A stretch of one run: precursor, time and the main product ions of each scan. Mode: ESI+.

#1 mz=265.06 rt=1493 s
          MZ            I
     88.0764            8
    146.0239            4
    249.0663          100
    265.0613           28

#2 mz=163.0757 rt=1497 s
          MZ            I
     55.0552            6
     57.0708           23
     59.0500            6
     82.0145            4
     83.0863           10
     87.0448            5
     89.0604           54
     91.0549            3
    100.0250            7
    101.0966            5
    105.0341          100
    106.0375            5
    107.0708           10
    117.0703            4
    145.0651            9
    163.0756           69

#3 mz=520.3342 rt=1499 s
          MZ            I
     73.0476            5
     87.0448            9
     89.0604          100
    133.0863           58
    149.0453            8
    177.1124            9
    281.0514            6
    282.0523            6
    299.0622           11
    300.0619            8
    301.0595            4
    344.9756            4

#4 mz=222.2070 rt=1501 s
          MZ            I
     59.0501           22
    103.0760            5
    149.0236          100
    177.0549           15

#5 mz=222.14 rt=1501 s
          MZ            I
     59.0500           24
    103.0759            5
    149.0235          100
    177.0548           16

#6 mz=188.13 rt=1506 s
          MZ            I
     67.0550            6
     79.0549            9
     81.0705            4
     83.0862            6
     93.0705            5
     97.1017           20
    107.0860           33
    109.1016            6
    111.0808            4
    124.1124           10
    125.0963           33
    135.0806           23
    142.0864            3
    142.1228           26
    152.1071           43
    153.0911           26
    170.1177          100
    171.1017            7
    171.1210            7

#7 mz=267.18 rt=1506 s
          MZ            I
     59.0501           12
     98.9848            8
    103.0760           12
    249.0663          100
    250.0697           83
    251.0728            5

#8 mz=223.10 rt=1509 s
          MZ            I
     59.0501           12
    103.0759            7
    113.9642            4
    141.9589            4
    149.0236          100
    150.0269            3
    177.0549           14

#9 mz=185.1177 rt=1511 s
          MZ            I
     69.0707           11
     71.0499            7
     79.0550            9
     81.0706           21
     83.0863           10
     84.9604           42
     85.0655           11
     93.0705           24
     95.0861           13
     97.0654           10
     97.1018           11
    102.9708           13
    107.0860           41
    109.0653           24
    109.1017           11
    111.0809            9
    121.1016           44
    123.0808            8
    123.1172           21
    125.0964           36
    125.9866           16
    133.1015           10
    139.1119           34
    149.0963           42
    149.1327           16
    167.1069          100
    167.1432           10
    185.1175           39

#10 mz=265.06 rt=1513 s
          MZ            I
     88.0763            6
    249.0660          100
    265.0610           21

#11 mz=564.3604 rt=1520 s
          MZ            I
     87.0449           15
     89.0604          100
    133.0863           46
    177.1124            7
    365.1395           14
    366.1423           20
    367.1453           11

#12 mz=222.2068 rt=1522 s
          MZ            I
     59.0500           19
    103.0759            3
    149.0235          100
    177.0548           14

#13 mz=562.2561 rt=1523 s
          MZ            I
    121.0288            5
    154.1341            7
    198.1240            8
    347.1274            6
    365.1382          100
    366.1417           16
    518.2659           12

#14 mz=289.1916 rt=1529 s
          MZ            I
    114.0918            4
    160.0758           16
    169.0861            4
    198.1239            9
    202.1228            5
    214.1229            6
    226.1187            5
    232.1334          100
    233.1367           10
    289.1912           27

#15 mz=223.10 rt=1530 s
          MZ            I
     59.0501           11
    103.0759            4
    113.9642            4
    141.9588            4
    149.0236          100
    150.0270            5
    177.0549           14

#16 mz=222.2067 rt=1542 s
          MZ            I
     59.0500           19
    149.0235          100
    177.0547           14

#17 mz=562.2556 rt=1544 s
          MZ            I
    121.0289            4
    154.1339            5
    198.1241            6
    265.0609            4
    347.1274           14
    365.1383          100
    366.1416           10
    518.2656           14

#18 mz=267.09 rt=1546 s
          MZ            I
    249.0662          100
    250.0697           43

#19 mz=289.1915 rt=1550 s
          MZ            I
    114.0918           12
    127.0757            4
    160.0759           14
    169.0861            9
    198.1238            4
    202.1231            4
    214.1230            7
    226.1193            3
    232.1335          100
    233.1371            9
    289.1914           28

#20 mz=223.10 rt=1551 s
          MZ            I
     59.0500           13
    103.0759            4
    113.9641            5
    141.9588            4
    149.0235          100
    150.0269            4
    177.0549           15

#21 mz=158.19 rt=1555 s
          MZ            I
     59.0500          100
    158.1905           13

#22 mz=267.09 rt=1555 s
          MZ            I
    249.0661          100
    250.0695           39

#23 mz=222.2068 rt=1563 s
          MZ            I
     59.0501           17
    103.0760            3
    149.0236          100
    177.0549           15

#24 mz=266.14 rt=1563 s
          MZ            I
    249.0661          100
    250.0696           12

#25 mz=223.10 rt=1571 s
          MZ            I
     59.0500           12
    103.0759            3
    141.9588            4
    149.0236          100
    150.0270            4
    177.0549           13

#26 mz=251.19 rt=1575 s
          MZ            I
     59.0500           39
     73.0656            6
     74.0972           17
     98.9848            7
    120.0574            5
    149.0236          100
    150.0270            6
    152.0469            9
    177.0548           11

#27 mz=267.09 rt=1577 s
          MZ            I
    249.0660          100
    250.0695           40

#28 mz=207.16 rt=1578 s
          MZ            I
     59.0500           11
     73.0656          100
     84.9604           40
    102.9708           12
    120.0812           23
    120.9813            4
    125.9866           21
    131.1071            3
    135.0443            7
    143.9970            7
    149.0235            5
    150.0269            4
    161.0963            5
    166.0865            8
    189.0912            8

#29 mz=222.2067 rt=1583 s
          MZ            I
     59.0501           17
    149.0236          100
    177.0549           14

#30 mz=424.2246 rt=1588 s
          MZ            I
    124.0397           22
    190.0865           17
    244.1335          100
    245.1371           11
    301.1914            5
    367.1653           35
    368.1686            5

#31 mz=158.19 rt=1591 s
          MZ            I
     59.0500          100
    158.1906           18

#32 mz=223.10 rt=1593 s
          MZ            I
     59.0500           11
     73.0656            6
    141.9589            3
    149.0236          100
    150.0269            4
    177.0549           15

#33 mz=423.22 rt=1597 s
          MZ            I
    124.0396           20
    190.0865           16
    244.1335          100
    258.1491            6
    301.1914           21
    367.1652           38

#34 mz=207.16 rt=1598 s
          MZ            I
     59.0500            6
     73.0656          100
     84.9604           24
    102.9708            7
    120.0811           29
    125.9865           14
    135.0443            4
    143.9970            4
    166.0864           10
    189.0914            3

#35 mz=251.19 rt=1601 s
          MZ            I
     59.0500           48
     73.0656           14
     74.0972           13
     98.9848            5
    105.0340            4
    117.0914            3
    120.0573            4
    149.0236          100
    150.0269            7
    152.0470            6
    177.0549           11
    233.1906            3

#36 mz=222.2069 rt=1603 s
          MZ            I
     59.0500           15
    149.0236          100
    177.0548           17

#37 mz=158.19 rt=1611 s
          MZ            I
     59.0500           84
     71.0863            3
    158.1906          100

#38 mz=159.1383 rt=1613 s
          MZ            I
     59.0500          100

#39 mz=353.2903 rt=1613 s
          MZ            I
     59.0500          100
    101.0967           11
    177.1488            6
    249.0662           10
    337.0816            4

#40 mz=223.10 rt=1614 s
          MZ            I
     59.0500           11
     73.0656            4
    113.9641            3
    141.9588            4
    149.0236          100
    150.0269            5
    177.0549           13

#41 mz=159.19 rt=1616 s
          MZ            I
     59.0500          100
     60.0533            3
    159.1936           11

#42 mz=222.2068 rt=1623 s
          MZ            I
     59.0500           17
    149.0235          100
    177.0549           15

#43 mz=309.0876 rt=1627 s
          MZ            I
     59.0501            5
    225.0662           14
    249.0663          100
    250.0698            7
    281.0925           12
    290.0600           10
    292.0723            5
    309.0873           50

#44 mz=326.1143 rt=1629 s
          MZ            I
     98.9848           33
    162.0552            4
    249.0662           41
    281.0925           10
    309.0872          100
    310.0906            8

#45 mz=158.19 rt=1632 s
          MZ            I
     59.0500          100
    158.1905           20

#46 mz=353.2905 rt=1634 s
          MZ            I
     59.0500          100
    101.0966           12
    159.1382            3
    177.1488            7
    249.0662           22
    337.0816            7

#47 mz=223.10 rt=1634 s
          MZ            I
     59.0500           11
    149.0236          100
    150.0270            5
    177.0549           15

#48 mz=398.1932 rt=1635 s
          MZ            I
     72.0816           12
    105.0340           42
    116.0711            4
    120.0448            4
    137.0236           19
    159.0766            6
    198.1241           31
    208.0973            3
    213.1236           15
    230.1503          100
    231.1538            7
    249.0662           27
    250.0696            3
    262.1765           19
    266.0927            6
    337.0812            4
    364.1092            4

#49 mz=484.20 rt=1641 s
          MZ            I
    230.1179            7
    244.1335          100
    258.1492           14
    301.1913           19

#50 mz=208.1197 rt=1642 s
          MZ            I
     59.0501            3
     73.0656            8
     84.9604           39
    102.9708           14
    107.0860            1
    115.0758            2
    120.9813            4
    125.9866           19
    133.1015            1
    135.0444            3
    143.9970            6
    161.0963            2
    167.1068            1
    189.0914            3
    193.0961            3
    208.1196          100

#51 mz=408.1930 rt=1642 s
          MZ            I
    120.0447            4
    124.0397            3
    149.0235           10
    196.0760           10
    203.0341            5
    214.0864            5
    216.1022            3
    228.1022           17
    231.1129            9
    249.0662            4
    285.1599           94
    286.1631           10
    332.1744            3
    351.1337           35
    352.1377            4
    354.0988            6
    364.2024            3
    390.0752            5
    408.1924          100

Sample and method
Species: Aspergillus terreus
Instrument: Q Exactive
Study: FAC-MS A terreus
Tags: FAC-MS
